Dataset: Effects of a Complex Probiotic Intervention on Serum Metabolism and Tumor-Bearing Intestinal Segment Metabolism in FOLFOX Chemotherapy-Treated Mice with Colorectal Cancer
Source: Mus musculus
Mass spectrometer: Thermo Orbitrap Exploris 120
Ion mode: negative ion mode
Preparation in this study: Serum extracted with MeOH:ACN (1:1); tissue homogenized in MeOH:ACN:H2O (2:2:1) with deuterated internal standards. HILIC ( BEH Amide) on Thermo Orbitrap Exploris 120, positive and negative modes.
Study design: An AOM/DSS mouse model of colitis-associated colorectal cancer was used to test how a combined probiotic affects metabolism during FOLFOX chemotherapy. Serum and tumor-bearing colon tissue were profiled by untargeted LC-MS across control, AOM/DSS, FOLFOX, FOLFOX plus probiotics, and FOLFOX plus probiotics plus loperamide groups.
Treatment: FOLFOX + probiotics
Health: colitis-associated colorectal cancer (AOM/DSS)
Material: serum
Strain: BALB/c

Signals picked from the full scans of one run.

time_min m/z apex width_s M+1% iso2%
2.63 306.087 1.8e5 3 - -
2.63 191.019 1.6e5 6 - -
2.63 299.097 1.2e5 5 - -
2.63 197.092 1.2e5 7 - -
2.63 365.088 1.2e5 5 - -
2.63 234.998 1.1e5 3 - -
2.63 272.098 9.4e4 5 - -
2.63 158.081 9.4e4 3 - -
2.63 301.059 8.9e4 3 - -
2.63 228.063 8.5e4 4 - -
2.63 337.093 8.4e4 5 - -
2.63 313.169 8.2e4 3 - -
2.63 379.066 8.0e4 3 - -
2.63 217.061 7.8e4 5 - -
2.63 225.064 7.4e4 5 - -
2.63 296.226 6.9e4 3 - -
2.63 157.025 6.8e4 5 - -
2.63 209.066 6.6e4 8 - -
2.63 131.084 6.2e4 4 - -
2.63 481.235 5.7e4 10 - -
2.63 374.144 5.1e4 4 - -
2.63 204.079 4.9e4 3 - -
2.63 154.062 4.8e4 4 - -
2.63 253.946 4.7e4 3 - -
2.63 261.040 4.2e4 4 - -
2.63 262.092 4.2e4 7 - -
2.63 275.117 4.0e4 4 - -
2.63 102.031 4.0e4 6 - -
2.63 132.099 3.8e4 4 - -
2.63 365.119 3.7e4 3 - -
2.63 186.076 3.3e4 5 - -
2.63 174.076 3.1e4 3 - -
2.63 301.216 3.1e4 25 - -
2.63 390.293 2.9e4 19 - -
2.63 99.021 2.7e4 15 - -
2.63 143.021 2.6e4 23 - -
2.64 215.032 1.2e6 7 7 35
2.64 109.040 4.5e5 3 - -
2.64 169.061 2.4e5 5 - -
2.64 75.008 2.2e5 9 - -
2.64 189.066 2.0e5 5 - -
2.64 200.092 1.8e5 5 - -
2.64 154.036 1.7e5 16 - -
2.64 87.020 1.6e5 5 - -
2.64 439.192 1.5e5 3 - -
2.64 384.198 1.4e5 3 - -
2.64 165.033 1.3e5 3 - -
2.64 71.014 1.3e5 5 - -
2.64 185.012 1.3e5 3 - -
2.64 410.146 1.3e5 3 - -
2.64 237.972 1.2e5 3 - -
2.64 208.028 1.1e5 5 - -
2.64 291.094 1.1e5 4 - -
2.64 99.008 8.9e4 6 - -
2.64 205.028 7.7e4 5 - -
2.64 263.057 7.4e4 5 - -
2.64 473.238 7.3e4 4 - -
2.64 335.078 5.6e4 5 - -
2.64 370.078 5.2e4 10 - -
2.64 82.030 4.5e4 6 - -
2.64 285.093 4.5e4 3 - -
2.64 253.056 4.5e4 4 - -
2.64 255.250 4.3e4 36 - -
2.64 349.124 4.0e4 4 - -
2.64 418.324 3.3e4 19 - -
2.64 72.993 3.1e4 3 - -
2.64 199.010 3.1e4 8 - -
2.64 183.065 3.0e4 5 - -
2.64 185.118 2.9e4 19 - -
2.64 242.220 2.6e4 37 - -
2.64 88.004 2.5e4 6 - -
2.64 148.040 2.5e4 26 - -
2.64 138.987 2.4e4 28 - -
2.64 149.944 2.4e4 22 - -
2.64 100.004 2.4e4 12 - -
2.64 203.988 2.4e4 24 - -
2.64 235.121 2.4e4 7 - -
2.64 221.800 2.1e4 7 - -
2.66 398.165 1.8e6 3 16 -
2.66 437.213 1.4e6 3 - -
2.66 176.092 7.3e5 3 - -
2.66 406.151 5.0e5 3 20 -
2.66 322.076 4.5e5 3 - -
2.66 303.080 4.3e5 3 - -
2.66 112.985 3.5e5 33 - -
2.66 283.029 3.2e5 4 - -
2.66 428.176 2.8e5 3 - -
2.66 88.040 2.0e5 3 - -
2.66 254.079 1.7e5 3 - -
2.66 193.035 1.6e5 5 - -
2.66 300.106 1.5e5 3 - -
2.66 359.118 1.2e5 3 - -
2.66 207.077 1.2e5 3 - -
2.66 150.022 1.2e5 3 - -
2.66 405.155 1.1e5 3 - -
2.66 457.235 1.1e5 11 28 -
2.66 102.056 9.9e4 5 - -
2.66 321.080 9.9e4 2 - -
2.66 190.050 9.9e4 3 20 -
2.66 282.032 9.7e4 3 - -
2.66 219.100 9.0e4 3 - -
2.66 244.099 9.0e4 3 - -
2.66 232.064 7.9e4 7 - -
2.66 324.092 7.8e4 5 - -
2.66 267.082 6.9e4 4 - -
2.66 481.202 6.7e4 3 - -
2.66 269.087 6.2e4 5 - -
2.66 222.097 5.6e4 3 - -
2.66 364.124 5.4e4 2 - -
2.66 325.077 3.7e4 4 - -
2.66 313.039 3.5e4 4 - -
2.66 332.078 3.4e4 5 - -
2.66 278.220 3.4e4 16 - -
2.66 183.077 3.2e4 7 - -
2.66 352.212 3.1e4 27 - -
2.66 278.076 3.1e4 5 - -
2.66 396.150 2.9e4 4 - -
2.66 209.045 2.9e4 3 - -
2.66 354.102 2.9e4 11 - -
2.66 163.024 2.7e4 4 - -
2.66 275.070 2.4e4 6 - -
2.66 115.998 2.4e4 4 - -
2.67 397.114 4.1e5 5 - -
2.67 128.071 1.5e5 3 - -
2.67 396.118 1.2e5 5 - -
2.67 635.282 1.0e5 2 - -
2.67 199.058 6.8e4 8 - -
2.67 195.050 3.6e4 4 - -
2.67 145.033 2.6e4 5 - -
2.68 146.045 1.1e5 3 - -
2.68 219.977 1.0e5 6 - -
2.68 336.134 6.9e4 3 - -
2.68 159.056 5.8e4 13 - -
2.68 188.092 4.2e4 4 - -
2.68 431.219 2.0e4 3 - -
2.69 245.042 2.0e5 6 10 33
2.69 326.092 1.2e5 6 18 -
2.69 203.045 1.1e5 13 - -
2.69 143.991 7.1e4 10 - -
2.69 119.947 4.0e4 4 - -
2.69 222.951 3.7e4 4 - -
2.69 435.251 3.0e4 7 - -
2.69 236.004 2.5e4 4 - -
2.69 274.051 2.3e4 3 - -
2.69 254.062 2.2e4 4 - -
2.69 240.047 1.9e4 4 - -
2.70 181.047 1.4e6 4 6 -
2.70 272.061 9.0e5 5 8 3
2.70 244.043 8.2e5 4 - -
2.70 138.042 1.2e5 4 - -
2.70 164.021 3.8e4 7 - -
2.70 311.222 3.5e4 3 - -
2.70 147.962 1.9e4 4 - -
2.71 299.072 4.3e5 5 10 -
2.71 339.067 1.9e4 4 - -
2.72 433.235 1.6e5 11 26 -
2.72 303.094 2.4e4 4 - -
2.72 235.953 2.3e4 4 - -
2.72 167.020 2.3e4 4 - -
2.74 209.948 8.9e5 4 12 13
2.74 364.086 1.4e5 4 - -
2.74 409.235 7.7e4 13 25 -
2.74 225.926 5.0e4 5 - -
2.74 351.986 4.0e4 4 - -
2.74 224.004 2.6e4 5 - -
2.74 239.128 2.2e4 6 - -
2.75 116.035 1.3e6 4 - -
2.75 267.009 7.1e5 4 5 -
2.75 403.026 6.1e5 4 12 -
2.75 592.073 4.3e5 4 - -
2.75 608.046 4.3e5 4 - -
2.75 488.003 3.8e5 4 10 -
2.75 472.029 3.4e5 3 - -
2.75 624.020 1.2e5 3 - -
2.75 282.983 1.2e5 4 - -
2.75 503.977 9.5e4 4 - -
2.75 693.024 8.5e4 3 - -
2.75 160.061 8.4e4 9 - -
2.75 419.116 6.0e4 4 - -
2.75 194.905 6.0e4 3 - -
2.75 445.131 5.6e4 4 - -
2.75 677.049 4.9e4 3 - -
2.75 295.263 2.1e4 6 - -
2.76 165.005 1.6e6 4 5 -
2.76 387.052 1.2e6 4 11 -
2.76 750.912 2.4e5 3 - -
2.76 397.114 1.8e5 4 - -
2.76 259.012 1.7e5 4 - -
2.76 74.024 1.6e5 4 - -
2.76 749.905 1.3e5 3 - -
2.76 463.038 1.0e5 4 - -
2.76 299.967 7.2e4 3 - -
2.76 469.055 7.1e4 4 - -
2.76 485.029 6.1e4 5 - -
2.76 461.125 6.0e4 6 - -
2.76 396.118 5.4e4 3 - -
2.76 545.040 5.4e4 4 - -
2.76 349.050 5.4e4 4 - -
2.76 342.995 5.1e4 4 - -
2.76 409.034 4.2e4 3 - -
2.76 291.990 3.8e4 3 - -
2.76 411.093 2.6e4 6 - -
2.76 121.999 2.4e4 3 - -
2.77 187.041 1.2e6 3 - -
2.77 369.120 1.1e6 4 - -
2.77 217.047 8.3e5 3 - -
2.77 181.071 7.6e5 4 - -
2.77 244.066 4.0e5 4 - -
2.77 277.073 3.5e5 9 - -
2.77 90.027 3.2e5 4 - -
2.77 414.234 2.6e5 3 - -
2.77 245.042 2.4e5 3 - -
2.77 219.046 2.2e5 4 - -
2.77 340.020 2.0e5 6 - -
2.77 229.118 1.6e5 3 - -
2.77 278.980 1.5e5 3 - -
2.77 298.069 1.5e5 6 - -
2.77 134.894 1.3e5 5 - -
2.77 234.975 1.1e5 45 - -
2.77 142.050 9.9e4 12 - -
2.77 276.076 9.4e4 8 - -
2.77 239.989 8.6e4 5 - -
2.77 572.125 8.1e4 6 - -
2.77 144.066 8.0e4 3 - -
2.77 425.009 6.1e4 3 - -
2.77 335.078 3.6e4 5 - -
2.77 188.082 3.4e4 12 - -
2.77 133.050 3.2e4 4 - -
2.78 98.024 7.2e5 11 - -
2.78 179.020 5.4e5 4 - -
2.78 314.064 1.5e5 8 - -
2.78 296.097 1.1e5 3 - -
2.78 422.023 9.9e4 6 - -
2.78 339.091 8.4e4 4 - -
2.78 437.996 5.2e4 5 - -
2.78 127.897 5.0e4 19 - -
2.78 504.024 4.1e4 6 - -
2.78 519.999 4.0e4 3 - -
2.78 253.144 3.6e4 5 - -
2.80 310.150 6.2e5 5 11 -
2.80 278.087 4.4e5 5 11 -
2.80 130.050 4.1e5 3 - -
2.80 96.020 3.8e5 6 - -
2.80 183.028 2.8e5 7 - -
2.80 283.097 2.7e5 4 - -
2.80 156.052 1.6e5 5 - -
2.80 264.034 1.5e5 6 - -
2.80 127.026 1.3e5 3 - -
2.80 192.029 1.1e5 4 - -
2.80 255.071 1.1e5 5 - -
2.80 89.020 1.1e5 4 - -
2.80 285.100 1.1e5 5 - -
2.80 313.169 8.8e4 5 - -
2.80 112.015 7.6e4 6 - -
2.80 229.144 6.6e4 8 - -
2.80 240.098 5.0e4 15 - -
2.80 459.295 4.8e4 3 - -
2.80 311.295 4.8e4 20 - -
2.80 282.082 4.5e4 3 - -
2.80 249.025 4.4e4 42 - -
2.80 111.031 4.1e4 6 - -
2.80 280.008 4.0e4 3 - -
2.80 145.098 3.7e4 12 - -
2.80 286.016 3.7e4 4 - -
2.80 140.035 3.2e4 7 - -
2.81 269.087 1.8e6 5 10 -
2.81 546.171 8.5e5 5 - -
2.81 87.008 8.4e5 8 - -
2.81 324.092 8.0e5 11 - -
2.81 359.118 6.8e5 4 14 -
2.81 344.134 6.7e5 4 23 -
2.81 90.027 5.8e5 7 - -
2.81 82.029 4.1e5 3 - -
2.81 191.019 2.8e5 11 - -
2.81 193.035 2.7e5 10 - -
2.81 117.019 2.3e5 10 - -
2.81 283.029 2.2e5 6 - -
2.81 179.066 2.1e5 6 - -
2.81 309.092 2.1e5 5 - -
2.81 243.098 1.9e5 4 - -
2.81 267.082 1.9e5 3 - -
2.81 179.064 1.7e5 4 - -
2.81 208.028 1.5e5 7 - -
2.81 311.061 1.4e5 5 - -
2.81 225.061 1.4e5 7 - -
2.81 281.087 1.3e5 8 - -
2.81 130.998 1.2e5 5 - -
2.81 115.003 1.2e5 12 - -
2.81 82.954 1.2e5 12 - -
2.81 89.026 1.1e5 7 - -
2.81 321.066 1.1e5 4 - -
2.81 265.068 9.6e4 7 - -
2.81 325.160 9.1e4 3 - -
2.81 72.993 8.1e4 3 - -
2.81 383.144 7.9e4 3 - -
2.81 362.094 7.0e4 4 - -
2.81 267.072 6.9e4 4 - -
2.81 478.984 6.4e4 3 - -
2.81 222.061 6.4e4 9 - -
2.81 293.048 6.4e4 7 - -
2.81 153.016 6.2e4 4 - -
2.81 114.019 5.6e4 8 - -
2.81 335.108 5.5e4 12 - -
2.81 463.010 5.4e4 3 - -
2.81 186.076 5.1e4 3 - -
2.81 275.053 5.1e4 3 - -
2.81 121.039 5.1e4 3 - -
2.81 204.055 5.1e4 4 - -
2.81 261.046 4.7e4 3 - -
2.81 89.030 4.7e4 3 - -
2.81 282.100 4.5e4 3 - -
2.81 257.938 4.5e4 7 - -
2.81 205.028 4.4e4 5 - -
2.81 305.010 4.1e4 3 - -
2.81 385.114 4.1e4 3 - -
2.81 102.019 4.0e4 6 - -
2.81 199.133 3.8e4 21 - -
2.81 91.776 3.7e4 5 - -
2.81 157.994 3.5e4 6 - -
2.81 302.018 3.1e4 3 - -
2.82 299.005 2.8e5 5 - -
2.82 129.030 2.1e5 5 - -
2.82 87.020 1.8e5 4 - -
2.82 127.023 1.8e5 10 - -
2.82 253.055 1.5e5 3 - -
2.82 254.015 1.5e5 3 - -
2.82 473.238 1.4e5 5 - -
2.82 381.007 1.4e5 4 - -
2.82 132.867 1.3e5 14 - -
2.82 89.021 1.2e5 4 - -
2.82 349.124 1.2e5 5 - -
2.82 307.083 1.2e5 10 - -
2.82 463.092 1.0e5 5 - -
2.82 99.008 1.0e5 4 - -
2.82 223.019 9.9e4 3 - -
2.82 111.020 9.3e4 8 - -
2.82 151.006 8.5e4 9 - -
2.82 229.007 7.9e4 6 - -
2.82 554.256 7.5e4 4 - -
2.82 396.982 7.4e4 3 - -
2.82 374.991 7.3e4 6 - -
2.82 366.138 7.0e4 3 - -
2.82 449.107 6.9e4 3 - -
2.82 321.079 6.6e4 3 - -
2.82 402.088 5.9e4 7 - -
2.82 383.993 5.8e4 4 - -
2.82 158.988 5.6e4 33 - -
2.82 238.993 5.5e4 3 - -
2.82 422.113 5.4e4 5 - -
2.82 352.124 5.3e4 3 - -
2.82 158.939 4.3e4 5 - -
2.82 320.996 4.3e4 3 - -
2.82 297.082 4.1e4 5 - -
2.82 325.076 3.7e4 6 - -
2.82 229.001 3.2e4 4 - -
2.82 126.027 3.0e4 3 - -
2.83 328.106 1.7e6 3 14 -
2.83 341.082 8.3e5 7 - -
2.83 243.134 1.2e5 5 - -
2.83 260.077 1.0e5 3 - -
2.83 235.118 9.4e4 3 - -
2.83 220.995 8.9e4 17 - -
2.83 219.077 7.5e4 3 - -
2.83 86.024 5.8e4 10 - -
2.83 155.020 5.5e4 6 - -
2.83 325.182 4.6e4 3 - -
2.83 348.041 3.9e4 4 - -
2.84 211.000 1.6e6 3 - -
2.84 148.043 1.4e6 4 - -
2.84 201.025 9.3e5 35 - -
2.84 105.037 3.3e5 15 - -
2.84 302.072 1.6e5 5 - -
2.84 235.973 1.6e5 41 - -
2.84 134.865 9.2e4 7 - -
2.84 150.039 7.9e4 3 - -
2.84 282.032 5.0e4 6 - -
2.84 161.009 3.9e4 7 - -
2.84 495.034 3.9e4 4 - -
2.85 79.957 7.1e5 3 - -
2.85 208.984 5.6e5 3 - -
2.85 417.999 2.7e5 3 - -
2.85 281.066 2.2e5 2 - -
2.85 203.022 1.6e5 26 - -
2.85 179.045 1.4e5 6 - -
2.85 112.051 1.3e5 21 - -
2.85 157.025 6.4e4 5 - -
2.86 215.103 5.7e5 3 - -
2.86 103.040 4.8e5 21 - -
2.86 521.032 4.7e5 5 - -
2.86 253.216 4.6e5 69 - -
2.86 137.035 4.0e5 3 - -
2.86 896.072 3.8e5 4 - -
2.86 787.031 3.0e5 4 - -
2.86 427.125 2.0e5 8 - -
2.86 387.106 1.9e5 5 - -
2.86 225.087 1.4e5 5 - -
2.86 381.083 1.0e5 5 - -
2.86 112.040 7.8e4 26 - -
2.86 539.001 7.2e4 3 - -
2.86 413.289 5.6e4 53 - -
